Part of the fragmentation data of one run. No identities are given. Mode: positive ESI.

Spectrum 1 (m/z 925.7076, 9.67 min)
597.4835 8
656.4946 17
740.5853 21
769.5948 86
779.6159 32
780.6209 51
781.6274 19
825.6234 85
879.7021 59
925.7073 100

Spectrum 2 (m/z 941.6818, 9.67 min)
672.4728 9
741.5394 5
756.5604 14
784.5593 6
785.5702 18
796.5969 33
797.6025 5
841.5965 15
895.6757 17
941.6813 100

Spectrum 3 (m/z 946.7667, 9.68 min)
491.3730 14
493.3880 6
501.3939 4
503.4099 5
507.3695 4
599.5032 7
601.5184 15
783.6467 5
801.6818 9
946.7674 100

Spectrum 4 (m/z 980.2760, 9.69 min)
281.0542 12
341.0229 5
355.0606 10
415.0401 2
429.0892 12
503.1082 6
963.7318 27
980.2732 100

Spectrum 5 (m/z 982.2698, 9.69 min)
222.0853 6
281.0460 3
282.0383 13
291.2320 10
292.2408 3
429.0869 14
430.0852 3
505.1166 4
964.7139 43
982.2826 100

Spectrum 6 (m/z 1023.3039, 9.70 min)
603.5137 10
721.5365 28
723.5574 5
1023.2940 100

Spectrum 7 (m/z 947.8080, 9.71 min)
491.3724 37
492.3743 42
504.4126 30
601.5178 59
602.5215 100
762.6552 31
784.6508 58
791.6562 32
801.6798 30
802.6858 86

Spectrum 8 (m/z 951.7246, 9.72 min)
682.5127 10
766.6057 25
794.6019 9
795.6088 93
805.6292 17
806.6379 36
807.6458 12
851.6301 59
905.7200 33
951.7233 100

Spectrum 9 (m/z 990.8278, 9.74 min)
88.1136 12
804.6221 36
805.6256 100
833.6217 33
834.6310 89
837.5984 12
850.6139 67
909.5360 38
916.7547 11
955.6161 11

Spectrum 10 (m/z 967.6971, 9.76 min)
698.4957 5
782.5831 27
810.5819 6
811.5774 24
822.6127 16
855.5912 3
867.5983 7
921.6888 4
921.7144 4
967.7018 100

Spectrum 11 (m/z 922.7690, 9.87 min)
467.3723 9
477.3937 4
491.3715 5
493.3885 5
503.4089 6
507.3702 5
575.5004 10
577.5172 19
777.6818 8
922.7668 100

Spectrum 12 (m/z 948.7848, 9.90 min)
491.3730 6
493.3882 13
503.4077 7
505.4211 3
507.3663 3
601.5164 10
603.5314 15
785.6659 4
803.7027 7
948.7848 100

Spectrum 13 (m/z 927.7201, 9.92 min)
461.3530 8
727.5806 11
742.6166 14
771.6081 100
782.6330 12
783.6320 9
787.5947 11
827.6420 37
881.7136 15
927.7292 93

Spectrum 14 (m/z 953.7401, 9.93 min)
766.6080 12
768.6189 16
795.6063 17
797.6235 72
807.6429 13
808.6562 26
809.6583 8
853.6505 43
907.7313 32
953.7390 100

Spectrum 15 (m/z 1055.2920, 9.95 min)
281.0524 12
282.0490 3
355.0668 11
356.0652 7
356.0731 1
415.0311 7
429.0719 15
430.0861 13
577.1248 9
1055.2874 100

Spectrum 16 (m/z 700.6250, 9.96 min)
143.0147 12
413.3027 26
580.5381 71
602.5144 49
683.5978 100
700.6246 74

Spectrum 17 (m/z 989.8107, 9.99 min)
599.5050 3
652.5367 2
833.6758 7
852.5005 2
894.5183 6
904.7351 24
904.7805 5
908.5282 15
972.6797 3
989.8146 100

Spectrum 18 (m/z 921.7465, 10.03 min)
574.4901 22
575.5043 69
576.5043 100
600.5121 15
601.5125 16
623.4955 28
624.5086 34
648.4962 16
904.7422 37
904.7692 13

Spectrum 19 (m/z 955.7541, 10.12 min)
684.5311 11
768.6246 20
769.6315 5
797.6269 27
799.6431 10
810.6685 6
813.6195 13
855.6691 9
909.7487 17
955.7561 100

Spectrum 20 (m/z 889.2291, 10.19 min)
575.4915 28
575.5151 10
583.8395 19
583.8723 3
599.4909 19
599.5190 6
601.5018 12
616.8983 22
855.7571 26
889.2303 100

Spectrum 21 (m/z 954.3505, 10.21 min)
88.1111 26
100.1135 100
954.3571 72

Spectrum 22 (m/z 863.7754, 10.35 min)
59.0635 4
551.5150 10
564.5027 10
575.4942 14
575.5241 14
577.5228 4
592.5287 10
607.5272 4
863.7739 100

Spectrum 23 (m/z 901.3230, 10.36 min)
599.5052 5
601.5181 100
602.5200 9
603.5318 60
604.5352 8
883.7513 5
883.7783 8
901.3164 5

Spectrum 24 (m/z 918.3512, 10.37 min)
612.8853 11
613.8923 100
614.8971 9
918.3532 83

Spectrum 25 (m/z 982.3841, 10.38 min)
88.1135 27
100.1128 8
601.5266 11
922.3229 11
923.2983 3
924.2700 5
924.3215 42
964.7075 6
982.3793 100

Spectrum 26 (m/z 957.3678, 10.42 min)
59.0635 5
100.1139 5
609.5099 1
699.5443 3
700.5203 1
954.3149 1
957.3640 100

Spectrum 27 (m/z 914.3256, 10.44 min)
608.8639 5
609.8653 37
610.8723 43
611.8787 31
612.8853 18
613.8906 6
914.3268 100

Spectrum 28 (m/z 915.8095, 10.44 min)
609.8693 6
610.8719 71
611.8795 100
612.8835 66
613.8881 29

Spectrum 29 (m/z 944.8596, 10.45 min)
59.0650 1
88.1133 11
611.8711 18
612.8917 9
944.8643 100

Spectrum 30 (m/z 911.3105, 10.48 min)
606.8644 8
607.8587 8
607.8719 6
608.8541 19
609.8644 10
610.8604 11
611.8524 3
611.8729 10
906.7687 12
911.3145 100

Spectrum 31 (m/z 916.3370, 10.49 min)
610.8715 6
611.8789 43
612.8845 38
613.8881 16
916.3362 100

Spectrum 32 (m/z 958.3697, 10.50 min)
59.0628 6
100.1121 5
647.4948 26
700.5356 17
958.3835 100

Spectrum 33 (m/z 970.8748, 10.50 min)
88.1121 5
100.1144 4
621.2997 4
845.5586 3
893.6218 1
905.6183 2
905.6403 2
910.7031 1
935.7002 3
970.8708 100

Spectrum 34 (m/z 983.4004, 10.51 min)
100.1106 95
430.0906 79
697.5327 100

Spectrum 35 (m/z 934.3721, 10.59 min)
100.1140 39
101.1134 23
102.1291 20
603.5242 100
629.9050 58
629.9423 46
647.4808 21
649.5085 38
650.5158 35
934.3585 51

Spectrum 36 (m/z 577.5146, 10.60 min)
89.0572 2
177.1119 3
277.2127 3
278.2164 8
448.2496 2
448.2798 3
490.2763 2
560.3882 29
575.5764 6
577.5178 100

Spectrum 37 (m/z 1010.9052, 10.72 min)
100.1113 5
552.5041 1
568.4490 2
640.4766 2
652.5419 2
697.5323 1
925.7507 6
1010.9008 100

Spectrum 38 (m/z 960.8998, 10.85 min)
647.5098 20
661.6052 14
675.5418 31
677.5467 20
875.8073 13
900.7750 27
907.7803 20
925.7775 88
943.7899 82
960.9134 100

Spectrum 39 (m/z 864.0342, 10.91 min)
563.5416 32
564.5446 50
577.5098 13
578.5204 32
589.5485 44
590.5587 100
846.7913 13
846.8190 6

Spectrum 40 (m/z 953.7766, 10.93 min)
871.7734 100
953.7714 49

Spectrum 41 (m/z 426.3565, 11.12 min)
88.1128 100
100.1083 14

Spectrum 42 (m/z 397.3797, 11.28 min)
59.0644 1
88.1118 13
155.0309 8
337.0542 8
339.1524 14
397.3824 100

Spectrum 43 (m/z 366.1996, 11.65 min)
88.1135 39
279.0928 100
366.1996 53

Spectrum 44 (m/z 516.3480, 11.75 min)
88.1134 3
456.2232 5
516.3528 100

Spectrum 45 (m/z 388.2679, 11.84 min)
88.1143 4
285.0232 30
371.2328 57
371.3163 100

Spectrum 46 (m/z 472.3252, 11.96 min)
88.1168 10
102.1301 11
315.1652 7
315.1846 12
387.1325 17
413.2708 14
427.2979 10
427.3136 9
455.3228 5
472.3238 100

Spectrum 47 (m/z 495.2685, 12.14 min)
413.2641 100
495.2687 22

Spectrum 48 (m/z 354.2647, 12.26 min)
88.1143 100
104.9976 33
107.9716 33
186.9965 44
207.1078 46
268.9970 35

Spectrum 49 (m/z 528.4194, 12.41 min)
88.1150 3
102.1281 17
528.4246 100

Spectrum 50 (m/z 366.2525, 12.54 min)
88.1126 34
201.0482 13
204.0609 4
279.0942 100
366.2517 20

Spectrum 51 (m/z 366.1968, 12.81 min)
88.1133 32
279.0919 100

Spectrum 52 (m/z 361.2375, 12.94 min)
128.9562 6
164.0732 5
180.9783 5
240.9873 29
278.9573 24
300.8761 18
300.9386 7
301.0198 10
326.1175 7
361.2365 100

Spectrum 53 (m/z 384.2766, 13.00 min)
73.0330 7
88.1123 7
227.1338 8
255.1240 36
297.2260 14
323.9927 6
326.1609 6
347.9831 8
367.2731 9
384.2754 100

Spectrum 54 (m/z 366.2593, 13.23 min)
88.1134 46
201.0494 9
279.0937 100
305.9558 10
366.2642 27

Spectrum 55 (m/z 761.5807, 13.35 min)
184.0743 12
761.5845 100

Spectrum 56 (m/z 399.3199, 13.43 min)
256.9652 32
338.9668 100
399.3253 18

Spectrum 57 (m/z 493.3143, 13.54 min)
102.1284 59
103.1320 12
493.3141 100

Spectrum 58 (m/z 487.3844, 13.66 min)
88.1125 62
427.0165 100

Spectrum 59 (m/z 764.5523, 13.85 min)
88.1142 6
102.1283 66
579.5294 100
579.5592 17
579.5735 6
623.5059 49

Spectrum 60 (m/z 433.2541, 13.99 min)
268.9972 3
345.0545 11
347.9612 2
433.2564 100

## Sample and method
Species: Rattus norvegicus
Material: isolated skeletal muscle mitochondria (gastrocnemius)
Treatment: 10 minutes exercise
Strain: low capacity runner (LCR)
Method: positive mode
Title: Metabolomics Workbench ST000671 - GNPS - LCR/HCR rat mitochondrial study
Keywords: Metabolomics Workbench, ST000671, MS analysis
